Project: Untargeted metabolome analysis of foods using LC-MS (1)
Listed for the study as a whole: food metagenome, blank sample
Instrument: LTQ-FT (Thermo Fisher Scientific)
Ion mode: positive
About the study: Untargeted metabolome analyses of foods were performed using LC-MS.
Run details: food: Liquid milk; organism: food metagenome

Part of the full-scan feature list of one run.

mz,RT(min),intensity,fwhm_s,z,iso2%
199.169,87.19,6.5e3,34,-,-
463.230,87.19,2.7e3,17,-,-
247.227,87.23,3.3e3,74,-,-
360.239,87.23,3.0e3,50,-,-
962.240,87.28,5.3e3,44,-,-
337.234,87.28,3.1e3,40,-,-
374.242,87.28,2.8e3,27,-,-
273.242,87.32,6.5e3,27,-,-
613.692,87.32,3.2e3,46,-,-
1124.096,87.36,3.7e3,12,-,-
343.123,87.36,2.7e3,34,-,-
613.814,87.40,8.9e3,46,-,-
257.211,87.40,4.8e3,27,-,-
460.361,87.40,3.8e3,14,-,-
284.265,87.40,3.3e3,34,-,-
275.221,87.43,3.8e4,24,-,-
569.496,87.43,1.0e4,27,1,-
200.201,87.43,4.7e3,17,-,-
839.161,87.43,3.6e3,17,-,-
396.259,87.43,3.3e3,57,-,-
468.257,87.47,2.7e3,68,-,-
360.256,87.51,3.0e3,95,-,-
410.274,87.51,2.8e3,42,-,-
397.217,87.59,3.2e3,13,-,-
964.810,87.68,5.7e3,17,-,-
643.584,87.68,3.1e3,29,-,-
404.321,87.68,2.8e3,24,-,-
480.493,87.68,2.7e3,25,-,-
653.530,87.72,3.5e3,69,-,-
1127.612,87.72,3.5e3,12,-,-
460.352,87.72,3.2e3,18,-,-
839.168,87.81,2.9e3,15,-,-
327.078,87.85,3.2e3,11,-,-
563.830,87.90,3.8e3,64,-,-
475.173,87.90,2.6e3,13,-,-
353.210,87.94,2.6e3,59,-,-
747.084,87.98,4.9e3,45,-,-
562.950,88.02,6.8e3,84,-,-
516.971,88.02,5.6e3,299,-,-
517.716,88.07,5.8e3,269,-,-
518.263,88.07,4.7e3,30,-,-
558.285,88.07,3.2e3,15,-,-
404.319,88.07,2.7e3,182,-,-
314.269,88.18,1.0e4,261,-,-
614.738,88.18,7.3e3,31,-,-
822.419,88.18,6.9e3,16,-,-
560.319,88.18,5.8e3,103,-,-
870.558,88.18,4.5e3,25,-,-
502.289,88.23,7.0e3,34,-,-
920.549,88.23,6.6e3,29,-,-
562.070,88.23,6.3e3,288,-,-
889.569,88.23,6.2e3,30,-,-
483.720,88.23,3.5e3,40,-,-
856.572,88.28,8.3e3,34,-,-
677.017,88.28,5.6e3,156,-,-
429.206,88.28,4.4e3,73,-,-
518.835,88.28,3.1e3,96,-,-
843.093,88.34,9.3e3,149,-,-
962.236,88.34,7.1e3,28,-,-
454.252,88.34,4.9e3,34,-,-
1124.107,88.34,4.6e3,45,-,-
1127.626,88.34,4.5e3,41,-,-
610.566,88.34,4.5e3,305,-,-
999.643,88.40,1.1e4,31,1,-
612.644,88.40,7.4e3,68,-,-
902.543,88.40,7.3e3,33,-,-
964.825,88.40,7.2e3,53,-,-
750.201,88.40,6.8e3,181,-,-
673.217,88.40,4.0e3,79,-,-
395.297,88.40,3.2e3,32,-,-
328.289,88.40,2.9e3,33,-,-
267.172,88.44,3.4e4,25,1,-
481.134,88.44,4.4e3,106,-,-
615.785,88.44,3.5e3,34,-,-
483.072,88.44,3.0e3,22,-,-
530.324,88.49,8.6e3,25,-,-
980.596,88.55,7.8e3,45,1,-
431.241,88.55,4.8e3,47,-,-
392.227,88.55,2.8e3,33,-,-
445.223,88.60,5.1e3,296,-,-
613.811,88.65,8.5e3,16,-,-
410.236,88.69,2.7e3,22,-,-
271.226,88.74,1.6e4,28,1,-
936.566,88.78,1.5e4,40,1,26
522.349,88.78,5.7e3,58,-,-
301.237,88.82,1.2e4,28,-,-
788.463,88.82,4.4e3,16,-,-
839.172,88.82,3.1e3,28,-,-
560.318,88.87,5.0e3,85,-,-
664.466,88.87,3.4e3,19,-,-
460.365,88.91,3.9e3,25,-,-
299.239,88.96,7.9e3,70,-,-
255.232,88.96,5.4e3,31,-,-
395.301,88.96,3.7e3,178,-,-
666.602,88.96,3.0e3,41,-,-
323.239,88.96,2.7e3,77,-,-
273.242,89.01,4.8e3,26,-,-
315.231,89.06,9.9e3,23,-,-
875.521,89.06,4.1e3,29,-,-
493.187,89.06,3.3e3,26,-,-
463.233,89.06,2.7e3,65,-,-
892.541,89.10,3.6e4,45,1,17
875.510,89.10,3.8e3,39,-,-
337.234,89.10,3.0e3,101,-,-
479.849,89.10,2.9e3,57,-,-
482.097,89.22,3.5e3,26,-,-
431.244,89.25,5.9e3,701,-,-
374.241,89.25,2.8e3,34,-,-
427.290,89.30,6.5e3,418,-,-
454.252,89.30,4.6e3,16,-,-
562.070,89.30,4.3e3,34,-,-
361.278,89.30,3.8e3,70,-,-
936.580,89.30,3.2e3,35,-,-
831.488,89.34,1.1e4,68,1,-
409.280,89.34,5.5e3,67,-,-
869.452,89.40,3.0e3,16,-,-
299.258,89.45,2.1e4,28,1,-
612.643,89.45,5.7e3,32,-,-
847.058,89.45,2.8e3,30,-,-
490.268,89.51,3.6e3,99,-,-
460.372,89.51,3.0e3,23,-,-
423.294,89.51,2.7e3,172,-,-
560.324,89.57,4.5e3,44,-,-
561.193,89.63,5.4e3,280,-,-
748.637,89.63,4.9e3,78,-,-
459.281,89.63,3.6e3,84,-,-
789.481,89.63,3.2e3,43,-,-
787.462,89.68,1.7e4,44,1,-
387.218,89.68,3.6e3,104,-,-
296.258,89.68,3.3e3,51,-,-
300.289,89.68,2.7e3,29,-,-
818.506,89.72,4.7e3,33,-,-
535.835,89.77,3.5e3,22,-,-
615.789,89.77,3.1e3,87,-,-
656.392,89.82,3.3e3,41,-,-
353.209,89.88,3.6e3,141,-,-
360.238,89.88,2.7e3,17,-,-
448.214,89.95,2.6e3,37,-,-
332.279,90.00,2.4e4,399,-,-
743.435,90.00,1.7e4,43,1,-
660.429,90.00,3.9e3,16,-,-
781.391,90.00,3.3e3,22,-,-
346.297,90.05,6.9e3,215,-,-
964.820,90.05,6.3e3,155,-,-
774.478,90.05,6.0e3,40,-,-
778.536,90.05,5.3e3,155,-,-
765.415,90.05,4.4e3,19,-,-
831.494,90.05,3.5e3,37,-,-
522.250,90.10,9.7e3,18,-,-
301.237,90.10,8.1e3,21,-,-
536.267,90.10,6.7e3,17,-,-
614.738,90.10,6.7e3,151,-,-
595.507,90.10,4.6e3,11,-,-
893.525,90.10,3.1e3,14,-,-
283.226,90.10,3.0e3,53,-,-
333.265,90.15,8.9e3,76,-,-
468.307,90.15,4.6e3,26,-,-
675.747,90.15,3.7e3,64,-,-
480.308,90.19,3.3e4,56,1,-
438.297,90.23,1.2e4,37,1,-
355.287,90.23,2.7e3,18,-,-
699.409,90.29,1.6e4,44,1,-
300.262,90.29,4.1e3,34,-,-
493.185,90.29,2.6e3,49,-,-
730.451,90.36,6.2e3,41,-,-
893.550,90.36,4.8e3,20,-,-
284.266,90.36,3.2e3,139,-,-
516.971,90.44,4.6e3,173,-,-
518.834,90.44,4.1e3,33,-,-
277.179,90.50,1.6e4,25,-,-
589.464,90.50,1.1e4,21,1,-
737.368,90.50,2.9e3,20,-,-
281.247,90.56,1.6e4,262,1,-
262.144,90.56,4.4e3,24,-,-
330.263,90.56,3.2e3,32,-,-
562.949,90.61,6.5e3,113,-,-
655.384,90.65,1.3e4,43,1,-
686.428,90.65,6.0e3,49,-,-
562.071,90.65,5.6e3,54,-,-
293.174,90.65,4.2e3,20,-,-
612.370,90.65,3.2e3,45,-,-
744.445,90.70,3.7e3,24,-,-
560.319,90.76,4.5e3,60,-,-
409.277,90.76,3.1e3,39,-,-
287.221,90.76,2.7e3,45,-,-
590.899,90.80,3.7e3,27,-,-
396.259,90.80,3.3e3,18,-,-
561.198,90.84,4.9e3,43,-,-
490.263,90.90,3.2e3,22,-,-
628.384,90.96,4.5e4,42,1,11
611.356,90.96,8.5e3,39,1,-
642.402,90.96,4.2e3,36,-,-
381.244,90.96,2.9e3,44,-,-
959.677,91.06,5.3e3,71,-,-
685.525,91.06,3.1e3,22,-,-
410.273,91.11,2.7e3,12,-,-
535.838,91.16,9.6e3,36,-,-
843.092,91.22,7.7e3,30,-,-
748.638,91.22,4.6e3,144,-,-
459.278,91.22,3.7e3,43,-,-
584.358,91.26,2.2e4,46,1,-
1074.721,91.30,5.6e3,33,-,-
546.372,91.33,6.7e3,24,2,-
567.332,91.33,5.3e3,46,-,-
344.267,91.38,4.8e3,130,-,-
372.346,91.38,4.3e3,19,-,-
598.377,91.38,3.4e3,33,-,-
413.230,91.38,3.4e3,46,-,-
655.543,91.42,3.3e3,26,-,-
468.261,91.42,2.7e3,73,-,-
612.642,91.46,5.4e3,35,-,-
671.961,91.46,3.3e3,56,-,-
656.396,91.46,3.0e3,18,-,-
381.241,91.51,2.8e3,35,-,-
540.333,91.56,1.2e4,43,1,-
671.545,91.56,3.7e3,132,-,-
524.360,91.61,8.3e3,32,2,-
699.404,91.61,3.2e3,33,-,-
667.613,91.61,2.9e3,27,-,-
1030.689,91.65,1.0e4,39,1,-
898.602,91.65,4.8e3,20,-,-
496.305,91.65,4.3e3,41,-,-
550.281,91.65,4.1e3,18,-,-
640.554,91.65,3.3e3,35,-,-
667.515,91.65,2.9e3,75,-,-
392.227,91.65,2.6e3,45,-,-
505.221,91.70,8.2e3,21,-,-
343.154,91.70,3.6e3,35,-,-
522.248,91.74,2.7e4,21,1,-
536.264,91.74,2.1e4,21,1,-
562.070,91.74,5.2e3,92,-,-
793.538,91.74,5.1e3,22,2,-
959.676,91.74,4.5e3,13,-,-
333.282,91.74,3.7e3,100,-,-
360.180,91.74,3.0e3,22,-,-
615.791,91.74,2.9e3,21,-,-
806.501,91.74,2.7e3,27,-,-
908.560,91.79,2.7e3,15,-,-
517.716,91.83,5.6e3,117,-,-
390.267,91.83,2.8e3,98,-,-
1122.357,91.87,4.4e3,27,-,-
1104.797,91.87,3.0e3,19,-,-
986.662,91.91,2.0e4,38,1,18
461.196,91.91,5.1e3,200,-,-
437.374,91.96,5.2e3,24,-,-
518.836,91.96,2.7e3,71,-,-
787.463,91.96,2.6e3,19,-,-
520.339,91.99,8.4e3,124,-,-
502.347,91.99,7.0e3,32,-,-
747.081,91.99,4.5e3,60,-,-
1120.602,91.99,4.3e3,50,-,-
490.269,91.99,3.6e3,64,-,-
964.817,92.06,6.4e3,30,-,-
779.542,92.10,3.0e3,38,-,-
771.519,92.14,3.9e3,25,2,-
325.256,92.14,3.0e3,170,-,-
297.242,92.18,5.3e4,560,1,-
766.527,92.18,4.8e3,28,-,-
699.416,92.18,3.0e3,55,-,-
480.335,92.21,4.7e3,38,-,-
354.318,92.21,3.7e3,39,-,-
942.635,92.24,3.6e4,39,1,17
613.811,92.24,7.0e3,23,-,-
360.238,92.24,2.9e3,57,-,-
787.455,92.24,2.7e3,35,-,-
614.737,92.28,5.8e3,71,-,-
413.232,92.33,4.2e3,106,-,-
463.233,92.33,3.4e3,92,-,-
925.609,92.33,2.9e3,28,-,-
360.310,92.33,2.6e3,36,-,-
749.509,92.37,7.1e3,32,2,-
463.311,92.37,3.5e3,28,-,-
672.546,92.37,2.9e3,70,-,-
329.267,92.37,2.9e3,23,-,-
744.461,92.37,2.9e3,26,-,-
615.789,92.44,2.8e3,69,-,-
898.608,92.48,6.0e4,40,-,-
243.086,92.48,3.2e3,109,-,-
699.404,92.52,3.0e3,21,-,-
700.430,92.52,3.0e3,65,-,-
671.961,92.52,2.6e3,23,-,-
881.590,92.56,5.4e3,32,-,-
667.600,92.56,2.6e3,15,-,-
899.611,92.60,3.1e4,40,1,8
912.634,92.63,4.6e3,18,-,-
667.511,92.66,2.6e3,39,-,-
727.499,92.69,7.5e3,19,2,-
516.972,92.73,4.7e3,19,-,-
912.621,92.78,4.1e3,30,-,-
839.154,92.78,3.5e3,15,-,-
723.516,92.78,2.9e3,16,-,-
375.256,92.78,2.7e3,45,-,-
717.442,92.82,6.0e3,72,-,-
671.550,92.82,3.6e3,19,-,-
325.212,92.82,3.6e3,173,-,-
847.059,92.82,2.9e3,23,-,-
837.556,92.87,8.1e3,40,1,-
875.520,92.87,4.7e3,43,-,-
868.605,92.87,4.2e3,30,-,-
876.503,92.87,3.3e3,23,-,-
476.289,92.91,2.8e3,91,-,-
613.689,92.91,2.6e3,78,-,-
705.485,92.94,1.0e4,26,2,-
750.200,92.94,6.0e3,44,-,-
967.414,92.94,5.4e3,199,-,-
959.670,92.94,4.4e3,37,-,-
747.085,92.94,4.0e3,55,-,-
1124.100,93.02,4.3e3,26,-,-
778.540,93.05,5.9e3,175,-,-
329.269,93.05,5.4e3,18,-,-
468.309,93.13,7.4e3,45,-,-
468.261,93.13,3.6e3,26,-,-
293.210,93.13,3.2e3,46,-,-
744.440,93.13,2.7e3,38,-,-
824.567,93.17,6.5e3,12,1,-
520.338,93.17,4.3e3,73,-,-
508.343,93.17,3.3e3,28,-,-
675.747,93.17,3.2e3,36,-,-
815.511,93.17,2.8e3,20,-,-
793.529,93.22,1.4e4,43,1,-
612.644,93.22,5.1e3,39,-,-
273.242,93.22,4.9e3,54,-,-
778.529,93.26,6.5e3,20,-,-
683.472,93.26,6.1e3,20,2,-
831.487,93.26,6.0e3,41,1,-
787.454,93.26,5.6e3,26,-,-
561.195,93.26,4.9e3,68,-,-
464.313,93.26,4.3e3,43,-,-
483.718,93.26,2.7e3,22,-,-
479.207,93.32,3.4e3,207,-,-
518.836,93.32,3.1e3,40,-,-
473.259,93.32,2.7e3,47,-,-
824.577,93.37,5.2e3,22,-,-
667.508,93.37,3.5e3,22,-,-
490.268,93.37,3.4e3,137,-,-
344.266,93.37,2.7e3,64,-,-
269.247,93.41,7.9e3,40,-,-
843.093,93.41,6.9e3,66,-,-
468.256,93.41,3.2e3,29,-,-
964.818,93.45,5.3e3,17,-,-
788.461,93.45,3.8e3,67,-,-
749.503,93.49,1.9e4,37,1,13
780.548,93.49,7.6e3,40,-,-
1120.610,93.49,4.5e3,28,-,-
635.458,93.49,3.3e3,25,-,-
279.159,93.54,2.1e4,47,1,-
459.281,93.54,4.6e3,103,-,-
396.259,93.54,4.0e3,84,-,-
551.286,93.59,3.7e3,32,-,-
781.537,93.59,3.2e3,18,-,-
205.085,93.59,3.1e3,28,-,-
395.303,93.59,2.9e3,20,-,-
661.960,93.62,5.8e3,18,2,-
667.607,93.62,4.7e3,112,1,-
385.307,93.62,4.2e3,72,-,-
769.541,93.62,3.8e3,29,-,-
551.293,93.62,3.5e3,18,-,-
671.954,93.62,2.8e3,15,-,-
967.419,93.66,4.6e3,20,-,-
1120.594,93.66,4.4e3,15,-,-
190.050,93.66,3.9e3,22,-,-
744.443,93.71,4.1e3,17,-,-
787.460,93.75,7.4e3,54,-,-
959.662,93.75,4.2e3,24,-,-
727.455,93.75,3.4e3,19,-,-
667.518,93.75,2.9e3,42,-,-
468.318,93.79,3.5e3,71,-,-
705.478,93.84,2.0e4,40,1,-
299.221,93.84,1.3e4,33,1,-
727.463,93.84,3.1e3,30,-,-
736.520,93.88,7.9e3,42,1,-
372.346,93.88,7.2e3,25,-,-
639.449,93.88,6.4e3,18,2,-
743.433,93.94,7.4e3,48,-,-
517.716,93.94,5.0e3,25,-,-
663.446,93.94,3.8e3,23,-,-
563.831,93.94,3.6e3,40,-,-
560.320,93.99,5.2e3,137,-,-
847.056,93.99,3.3e3,27,-,-
613.692,93.99,2.9e3,17,-,-
892.532,93.99,2.9e3,20,-,-
664.461,93.99,2.6e3,38,-,-
611.506,94.04,1.6e4,25,1,-
748.641,94.04,4.5e3,45,-,-
243.086,94.04,2.9e3,45,-,-
321.166,94.08,8.1e3,33,-,-
392.228,94.08,3.4e3,112,-,-
692.494,94.16,7.7e3,43,1,-
811.549,94.16,3.6e3,13,-,-
468.259,94.16,3.4e3,66,-,-
908.559,94.16,3.0e3,10,-,-
661.452,94.20,1.7e4,41,1,-
699.408,94.20,6.9e3,57,-,-
561.193,94.20,4.2e3,43,-,-
700.422,94.20,4.1e3,73,-,-
685.524,94.20,3.8e3,107,-,-
617.933,94.24,4.0e3,23,-,-
413.233,94.24,3.2e3,168,-,-
612.642,94.29,5.2e3,11,-,-
1120.601,94.29,3.8e3,22,-,-
